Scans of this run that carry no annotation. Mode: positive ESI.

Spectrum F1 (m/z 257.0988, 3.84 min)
**high** 199.927; 199.096; 198.929; 121.088; 76.038
**mid** 199.239; 169.027; 143.165; 142.974; 84.081

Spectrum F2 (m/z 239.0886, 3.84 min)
**high** 208.943; 208.016; 199.087; 140.897; 137.066; 134.899; 133.910; 84.960; 81.066
**mid** 123.912

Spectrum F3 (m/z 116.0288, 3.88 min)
**high** 101.017; 90.905; 75.003; 74.929; 60.986
**mid** 101.037; 91.077; 75.024; 73.030; 61.001

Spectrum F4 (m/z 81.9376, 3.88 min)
**high** 76.487
**mid** 76.550; 76.527; 76.511
**low** 72.188; 66.370

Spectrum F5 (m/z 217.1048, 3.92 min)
**high** 200.919; 136.930; 118.920
**mid** 217.101; 201.839; 166.890; 136.064; 101.930
**low** 173.076

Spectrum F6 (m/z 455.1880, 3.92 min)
**high** 455.186; 377.766; 325.791
**mid** 413.253; 408.724; 341.236; 271.307; 251.169; 184.992; 181.952

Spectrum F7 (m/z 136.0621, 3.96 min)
**high** 136.060; 121.089; 120.953; 119.036; 118.920; 96.939; 94.899; 88.997; 78.950
**mid** 83.114

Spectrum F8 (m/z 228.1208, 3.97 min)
**high** 188.879; 185.085; 182.934; 173.001; 120.080; 113.963; 105.031; 84.958
**mid** 173.058; 170.987

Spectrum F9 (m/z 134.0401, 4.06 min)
**high** 94.041; 93.013; 92.899; 92.023; 86.017; 75.002; 71.068; 67.004; 60.987
**mid** 119.033

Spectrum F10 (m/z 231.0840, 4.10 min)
**high** 182.934; 150.910; 136.062; 132.100; 128.943; 119.037; 118.919; 97.026; 86.095; 84.960

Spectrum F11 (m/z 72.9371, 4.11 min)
**high** 65.925

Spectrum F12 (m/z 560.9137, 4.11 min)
**high** 560.915; 486.728; 457.859; 419.145; 411.349; 328.949; 312.835; 137.061; 112.049
**mid** 131.069

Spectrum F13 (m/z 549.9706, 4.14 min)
**high** 396.906; 136.062
**mid** 549.969; 531.958; 428.819; 388.976; 366.261; 137.068; 136.987; 69.033

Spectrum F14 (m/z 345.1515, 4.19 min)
**high** 329.132; 252.845; 174.029; 136.060; 133.926; 90.903; 70.065
**mid** 303.777; 228.923; 221.062

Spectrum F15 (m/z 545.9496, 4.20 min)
**high** 500.808; 488.680; 370.315; 296.862; 287.796; 151.937; 136.061
**mid** 518.749; 432.131; 214.225

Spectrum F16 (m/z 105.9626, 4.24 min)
**high** 80.049; 67.933; 66.933; 65.038; 64.934
**mid** 92.048; 81.056; 80.075; 75.061; 66.960

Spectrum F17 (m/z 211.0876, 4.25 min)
**high** 184.005; 138.962; 113.964; 104.959; 84.959; 80.946
**mid** 180.108; 113.990; 93.966; 84.989

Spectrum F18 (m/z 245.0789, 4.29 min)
**high** 212.868; 204.889; 198.931; 167.063; 113.887; 98.984; 78.996
**mid** 172.936; 167.100; 166.086

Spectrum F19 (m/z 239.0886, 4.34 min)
**high** 223.093; 180.910; 180.101; 153.089; 139.979; 136.060; 112.049; 84.958; 74.930
**mid** 204.847

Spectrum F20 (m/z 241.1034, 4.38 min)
**high** 206.914; 180.098; 139.963; 138.939; 96.939; 70.960
**mid** 217.053; 139.986; 114.129; 96.969

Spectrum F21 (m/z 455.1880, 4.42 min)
**high** 455.189; 421.273; 374.732; 334.839
**mid** 421.782; 415.734; 375.787; 329.298; 312.929; 136.059

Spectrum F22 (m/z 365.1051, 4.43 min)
**high** 365.101; 347.083; 275.941; 212.898; 210.932; 203.054; 185.104; 141.916; 136.061
**mid** 329.798

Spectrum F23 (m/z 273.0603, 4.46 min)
**high** 156.890; 136.930; 82.979
**mid** 210.239; 192.115; 159.145
**low** 159.095

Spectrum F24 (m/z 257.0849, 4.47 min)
**high** 222.879; 217.938; 216.940; 197.004; 187.883; 115.963; 89.964; 86.952; 83.061; 68.022

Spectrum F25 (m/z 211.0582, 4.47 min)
**high** 154.973; 150.969; 138.959; 130.935; 127.085; 98.974; 68.983
**mid** 120.953; 98.935; 84.959

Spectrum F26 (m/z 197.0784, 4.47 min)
**high** 156.973; 140.967; 139.963; 138.963; 134.893; 119.914; 111.968; 96.958; 83.048
**mid** 156.931

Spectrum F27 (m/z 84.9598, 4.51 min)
**high** 73.360

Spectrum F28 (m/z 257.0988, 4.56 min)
**high** 200.057; 199.056; 198.928; 181.822; 180.916; 136.932
**mid** 238.886; 216.821; 199.180; 199.116

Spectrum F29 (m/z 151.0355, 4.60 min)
**high** 68.982
**mid** 122.968; 107.072; 82.013; 70.979; 69.983; 68.943; 68.017; 66.933; 66.018

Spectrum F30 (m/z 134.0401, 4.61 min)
**high** 116.930; 108.043; 93.027; 88.981; 86.017; 75.001; 62.981
**mid** 104.007; 80.048; 60.986

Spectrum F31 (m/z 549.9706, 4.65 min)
**high** 136.060
**mid** 533.854; 531.959; 462.858; 420.908; 378.892; 300.926; 284.871; 152.053; 97.027

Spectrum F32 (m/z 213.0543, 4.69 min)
**high** 206.818; 173.034; 155.004; 154.973; 140.916; 84.958
**mid** 169.983; 140.947; 123.150; 113.959

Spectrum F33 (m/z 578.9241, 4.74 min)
**high** 562.908; 560.908; 523.655; 517.723; 428.866; 232.074; 177.064; 136.060
**mid** 563.860; 395.919

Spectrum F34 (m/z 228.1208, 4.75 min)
**high** 184.902; 182.935; 180.906; 145.910; 142.981; 127.958; 120.908; 97.967; 86.952; 84.960

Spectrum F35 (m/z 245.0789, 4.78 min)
**high** 172.858; 162.896; 155.018; 146.057; 128.868
**mid** 186.908; 148.939; 146.160; 146.143; 137.027

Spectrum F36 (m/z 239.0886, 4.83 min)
**high** 221.068; 198.936; 193.928; 183.025; 172.861; 154.859; 136.058; 85.063; 84.959; 82.979

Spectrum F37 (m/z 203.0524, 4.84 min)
**high** 158.059; 144.937; 138.964; 120.952; 116.920; 112.111; 88.981; 84.086; 82.014; 76.072

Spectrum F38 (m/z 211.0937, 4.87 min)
**high** 194.846; 168.097; 138.965; 135.940; 135.872; 124.965; 111.053; 86.096; 84.960
**mid** 196.172

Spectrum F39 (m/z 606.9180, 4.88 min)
**high** 576.211; 561.910; 560.909; 549.233; 540.049; 528.709; 476.785; 463.882; 382.966; 136.063

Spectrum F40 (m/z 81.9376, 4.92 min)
**high** 81.936
**mid** 70.368; 66.394

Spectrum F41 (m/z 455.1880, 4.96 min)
**high** 455.187
**mid** 442.348; 440.258; 438.741; 416.936; 279.163; 277.021; 249.160; 186.785
**low** 378.125

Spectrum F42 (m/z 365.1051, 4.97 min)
**high** 365.109; 312.830; 311.821
**mid** 311.361; 310.878; 285.934; 277.966; 269.031; 156.178; 70.919

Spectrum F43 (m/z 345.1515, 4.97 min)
**high** 310.876; 295.856; 282.817; 275.811; 257.823; 188.917; 171.146; 136.063
**mid** 345.147; 242.893

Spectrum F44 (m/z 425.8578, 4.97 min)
**high** 369.261; 360.837; 349.969; 332.938; 299.240; 295.940; 243.022; 194.077; 136.061; 98.028

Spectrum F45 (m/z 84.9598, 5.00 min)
**high** 84.959
**mid** 77.196; 62.759

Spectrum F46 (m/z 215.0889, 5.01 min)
**high** 198.931; 155.072; 140.910; 101.017; 85.008; 83.048
**mid** 138.920; 105.994
**low** 198.993; 101.054

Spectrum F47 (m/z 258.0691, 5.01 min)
**high** 199.927; 179.035; 173.866; 136.932; 129.877; 128.002
**mid** 258.065; 242.172; 156.008; 84.958

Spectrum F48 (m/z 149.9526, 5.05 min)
**high** 68.981; 67.934; 66.019; 64.937
**mid** 110.009; 107.958; 105.070; 82.014; 67.949; 66.933

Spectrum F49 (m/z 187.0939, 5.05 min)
**high** 130.909; 127.030; 106.954; 101.961; 95.058; 84.079; 71.048
**mid** 147.081; 124.901; 96.959

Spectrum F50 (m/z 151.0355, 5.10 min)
**high** 84.938; 69.983; 68.982; 66.018
**mid** 136.075; 104.958; 82.942; 80.056; 69.070; 67.935

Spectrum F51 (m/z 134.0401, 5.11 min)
**high** 118.920; 92.899; 71.067; 69.948; 60.987
**mid** 92.938; 86.939; 84.957
**low** 106.896; 61.020

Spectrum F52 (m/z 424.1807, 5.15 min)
**high** 424.184; 88.074
**mid** 408.155; 361.858; 346.813; 324.162; 309.865; 261.788; 258.748; 181.991

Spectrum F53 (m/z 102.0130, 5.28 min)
**high** 60.986
**mid** 64.017; 62.982
**low** 62.998; 61.986; 61.039; 61.022

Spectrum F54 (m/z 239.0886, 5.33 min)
**high** 205.903; 165.827; 136.062
**mid** 221.070; 213.888; 204.906; 165.858
**low** 223.945; 205.964; 136.098

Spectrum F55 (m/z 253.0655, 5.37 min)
**high** 212.824; 206.905; 170.025; 154.124; 136.059
**mid** 220.922; 206.943; 157.013; 154.175; 150.909

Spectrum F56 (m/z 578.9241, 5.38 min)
**high** 518.161; 466.212; 464.758; 462.934; 461.033; 367.916; 305.119; 269.328; 164.056; 136.059

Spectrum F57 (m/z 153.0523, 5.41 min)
**high** 110.070; 86.953; 84.959; 70.980; 68.942
**mid** 84.976; 83.941; 81.070; 78.951; 67.934

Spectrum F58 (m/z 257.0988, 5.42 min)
**high** 220.894; 212.925; 200.927; 199.929; 145.875; 131.930; 125.027
**mid** 216.260; 173.099; 108.040

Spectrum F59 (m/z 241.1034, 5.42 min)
**high** 179.886; 173.865; 172.862; 170.869; 156.889; 138.962; 110.990; 84.960; 67.055
**mid** 84.970

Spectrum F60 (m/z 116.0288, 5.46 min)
**high** 92.047; 90.902; 75.000; 72.987; 69.976; 62.962; 60.985
**mid** 86.016; 82.011; 74.059

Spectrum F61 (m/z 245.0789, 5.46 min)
**high** 204.007; 188.906; 172.859; 130.049; 84.961; 70.029; 69.069
**mid** 199.023; 198.930; 128.873

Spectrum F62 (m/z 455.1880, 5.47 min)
**high** 455.189; 421.856; 421.330; 367.789; 365.875; 358.272; 232.885; 136.060
**mid** 359.862; 358.307

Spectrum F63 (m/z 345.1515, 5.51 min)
**high** 345.150; 297.793; 286.844; 164.053; 136.059; 84.043
**mid** 260.040; 230.881; 175.798; 80.946

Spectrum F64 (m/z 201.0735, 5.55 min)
**high** 122.969; 116.974; 112.114; 102.090; 85.944; 80.056; 79.016; 70.067
**mid** 112.073; 88.955

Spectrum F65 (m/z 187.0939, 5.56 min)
**high** 101.955; 100.957; 84.970; 84.080; 60.937
**mid** 126.008; 98.937
**low** 102.014

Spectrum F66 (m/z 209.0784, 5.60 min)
**high** 206.936; 163.991; 156.973; 153.971; 138.959; 133.920; 130.889; 122.968; 97.028; 87.043

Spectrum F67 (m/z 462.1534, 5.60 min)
**high** 425.377; 412.762; 351.776; 350.779; 341.211; 251.307; 240.976; 179.047; 136.062
**mid** 329.018

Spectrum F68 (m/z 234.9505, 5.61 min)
**high** 198.926; 152.901; 151.921; 133.912; 101.059; 100.992
**mid** 211.064; 199.219; 155.144; 68.982

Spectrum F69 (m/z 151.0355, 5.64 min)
**high** 134.893; 70.980; 68.983; 68.935; 67.019; 66.018
**mid** 125.071; 122.969; 107.010; 82.014

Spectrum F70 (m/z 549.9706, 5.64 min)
**high** 534.006; 531.958; 441.830; 378.906; 241.085; 240.827; 236.970; 232.078; 156.052; 136.063

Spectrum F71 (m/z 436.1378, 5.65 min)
**high** 392.779; 375.813; 365.802; 289.085; 233.145; 186.887; 177.055; 162.019; 86.007; 81.069

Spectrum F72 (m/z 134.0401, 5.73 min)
**high** 121.013; 118.919; 102.012; 92.901; 75.005; 60.986
**mid** 119.160; 93.005; 92.942; 79.036

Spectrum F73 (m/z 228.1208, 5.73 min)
**high** 209.926; 182.935; 156.891; 154.085; 84.958
**mid** 224.972; 190.896; 177.957; 155.989; 60.052

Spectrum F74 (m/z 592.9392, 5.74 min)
**high** 555.705; 537.926; 503.085; 478.930; 307.991; 178.071; 136.063
**mid** 560.923; 410.682; 380.411

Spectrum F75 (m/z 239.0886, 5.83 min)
**high** 211.000; 200.859; 184.041; 114.131; 84.959
**mid** 211.078; 184.080

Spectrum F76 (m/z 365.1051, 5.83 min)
**high** 294.302; 284.833; 218.955; 136.060; 84.046
**mid** 361.257; 349.185; 346.997; 278.800; 185.044

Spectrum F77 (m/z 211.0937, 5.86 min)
**high** 190.849; 182.932; 131.973; 127.034; 122.973; 121.036; 120.951; 96.960; 93.973; 79.012

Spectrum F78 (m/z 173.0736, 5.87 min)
**high** 133.926; 97.960; 96.960; 91.902; 90.977; 90.903; 70.065
**mid** 101.939; 83.940; 72.933

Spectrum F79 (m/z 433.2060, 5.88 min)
**high** 398.765; 324.315; 290.802; 287.887; 271.073; 270.782; 135.051; 125.041; 111.044; 86.096

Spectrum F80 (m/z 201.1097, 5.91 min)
**high** 142.964; 127.970; 122.969; 115.038; 112.110; 111.893; 102.089; 60.044
**mid** 201.111; 85.063

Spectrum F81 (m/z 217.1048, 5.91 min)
**high** 217.107; 198.927; 148.972; 138.934; 130.923; 129.020; 118.920; 112.990; 96.995
**mid** 86.094

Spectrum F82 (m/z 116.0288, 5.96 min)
**high** 75.002; 72.987; 70.064
**mid** 92.049; 90.902; 74.937
**low** 111.127; 90.920; 75.061; 75.039

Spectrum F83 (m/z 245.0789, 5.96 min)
**high** 160.891; 136.059; 132.099; 86.096; 75.027
**mid** 232.285; 173.040; 161.041; 156.126; 84.957

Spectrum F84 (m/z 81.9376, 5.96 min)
**high** 81.937; 72.938
**mid** 72.975

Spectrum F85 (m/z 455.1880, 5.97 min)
**high** 455.186; 364.265; 362.843; 350.884; 148.946; 84.961
**mid** 393.809; 356.788; 124.129; 83.015

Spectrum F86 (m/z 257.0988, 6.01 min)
**high** 198.929; 99.044
**mid** 218.937; 200.255; 198.975; 170.974; 69.066
**low** 213.028; 161.022; 157.199

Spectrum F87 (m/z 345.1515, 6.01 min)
**high** 345.148; 311.835; 266.807; 136.060
**mid** 328.113; 316.111; 304.238; 303.323; 302.851; 213.028

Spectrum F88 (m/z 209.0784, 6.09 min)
**high** 167.915; 151.887; 132.900; 122.968; 95.060; 92.963
**mid** 167.930; 150.060; 141.178

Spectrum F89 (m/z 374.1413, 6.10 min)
**high** 259.076; 230.887; 136.061; 116.071; 74.929
**mid** 374.138; 304.283; 265.839; 226.882; 189.023

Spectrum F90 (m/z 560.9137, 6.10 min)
**high** 560.916; 523.714; 407.841; 369.957; 299.179; 152.053; 136.065
**mid** 484.738; 447.736; 81.084

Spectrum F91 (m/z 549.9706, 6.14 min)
**high** 531.959; 514.953; 498.776; 459.661; 443.198; 398.896; 192.083; 136.060
**mid** 477.825; 84.043

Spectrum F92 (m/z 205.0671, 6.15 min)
**high** 166.954; 126.927; 122.965; 99.928; 84.958
**mid** 133.067; 109.960; 84.998; 84.987; 74.020

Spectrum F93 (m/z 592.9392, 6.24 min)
**high** 560.916; 542.895; 537.189; 502.718; 461.688; 249.875; 231.073; 229.113; 112.048
**mid** 464.670

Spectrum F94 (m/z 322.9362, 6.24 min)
**high** 266.883; 261.120; 234.201; 194.922; 173.080; 121.052
**mid** 261.185; 261.153; 177.195

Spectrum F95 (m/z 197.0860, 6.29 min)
**high** 181.917; 150.960; 115.923; 96.961; 77.037; 72.936
**mid** 180.085; 138.964; 77.074; 71.020

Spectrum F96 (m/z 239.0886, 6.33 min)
**high** 199.921; 197.857; 180.917; 177.065; 172.862; 70.979
**mid** 225.098; 172.167; 138.983; 89.058

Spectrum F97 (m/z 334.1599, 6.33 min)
**high** 318.877; 286.795; 282.877; 258.898; 249.876; 233.003; 204.829; 182.947; 139.026; 86.095

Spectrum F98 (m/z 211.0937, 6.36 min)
**high** 182.932; 169.903; 152.870; 138.962; 131.951; 110.072; 93.000; 78.952; 72.078
**mid** 157.079

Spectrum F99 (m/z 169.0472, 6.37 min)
**high** 152.060; 122.967; 104.959; 89.939; 88.905; 82.978; 79.991
**mid** 88.954; 82.941; 80.022

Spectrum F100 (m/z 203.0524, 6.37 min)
**high** 103.094; 62.059
**mid** 187.918; 127.054; 114.956; 62.092
**low** 187.956; 103.138; 95.882; 93.025

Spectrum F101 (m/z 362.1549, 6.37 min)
**high** 310.867; 242.798; 227.211; 189.063; 185.056; 166.085; 152.054; 129.100; 86.095; 85.064

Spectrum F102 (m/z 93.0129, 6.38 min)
**high** 77.406; 72.389
**mid** 78.313

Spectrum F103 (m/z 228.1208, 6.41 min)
**high** 214.144; 195.044; 194.906; 111.984; 109.979; 100.956; 86.948; 84.960
**mid** 199.214; 144.916

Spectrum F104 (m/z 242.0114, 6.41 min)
**high** 196.925; 182.973; 174.991; 156.991; 156.914; 154.975; 138.982; 119.035
**mid** 139.012; 113.004

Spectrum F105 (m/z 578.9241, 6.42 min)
**high** 560.906; 545.127; 536.210; 509.617; 491.815; 411.772; 374.023; 344.417; 245.948
**mid** 437.390

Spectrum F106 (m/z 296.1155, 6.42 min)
**high** 260.968; 260.904; 237.079; 234.889; 217.860; 206.866; 191.835; 100.019; 84.960; 84.042

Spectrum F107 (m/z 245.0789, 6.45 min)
**high** 188.906; 174.895; 172.863; 159.983; 157.861; 144.916; 132.012; 128.871; 102.091
**mid** 220.869

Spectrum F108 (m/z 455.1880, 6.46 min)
**high** 455.185; 361.810; 311.119; 269.831
**mid** 402.787; 372.309; 369.307; 365.020; 308.662; 277.230

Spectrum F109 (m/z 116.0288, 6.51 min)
**high** 102.926; 84.938; 75.003; 72.080
**mid** 75.029; 74.927; 72.937
**low** 102.981

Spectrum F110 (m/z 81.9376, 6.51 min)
**high** 81.936

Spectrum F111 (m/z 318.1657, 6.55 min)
**high** 290.801; 283.884; 274.900; 259.892; 236.932; 86.097
**mid** 282.884; 247.302; 226.869; 220.890

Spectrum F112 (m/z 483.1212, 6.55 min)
**high** 469.772; 439.124; 414.699; 408.095; 371.699; 354.076; 219.067; 179.049; 177.030; 87.863

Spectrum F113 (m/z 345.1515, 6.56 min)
**high** 278.901; 261.311; 258.043; 225.814; 201.864; 178.071; 161.093; 136.061
**mid** 306.872; 131.001

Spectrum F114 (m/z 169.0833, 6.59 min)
**high** 152.978; 140.965; 138.963; 123.966; 122.969; 122.947; 104.959; 89.940; 86.961; 72.938

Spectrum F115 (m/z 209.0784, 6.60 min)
**high** 151.026; 150.910; 134.901; 130.005; 124.967; 115.980; 107.032; 97.945; 96.936; 86.094

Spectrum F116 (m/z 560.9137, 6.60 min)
**high** 447.507; 186.907; 141.910; 136.062; 119.034
**mid** 560.918; 504.912; 136.163; 136.139; 119.046

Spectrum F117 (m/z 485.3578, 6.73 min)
**high** 485.361; 394.781; 387.805; 378.351; 354.274
**mid** 434.796; 414.783; 185.172; 184.829; 184.167

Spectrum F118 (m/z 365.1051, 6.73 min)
**high** 365.101; 357.754; 348.242; 307.286; 259.022; 185.042; 178.065; 154.085; 137.064
**mid** 306.267

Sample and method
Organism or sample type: Homo sapiens
Mass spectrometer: 6540 Q-TOF LC/MS
Study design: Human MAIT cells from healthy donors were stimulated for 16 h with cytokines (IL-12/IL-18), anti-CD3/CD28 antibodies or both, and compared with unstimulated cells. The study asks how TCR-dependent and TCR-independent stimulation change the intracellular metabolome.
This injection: material: MAIT cells (CD161+ TCR Va7.2+), intracellular extract; time: 16 h; treatment: unstimulated control
Project: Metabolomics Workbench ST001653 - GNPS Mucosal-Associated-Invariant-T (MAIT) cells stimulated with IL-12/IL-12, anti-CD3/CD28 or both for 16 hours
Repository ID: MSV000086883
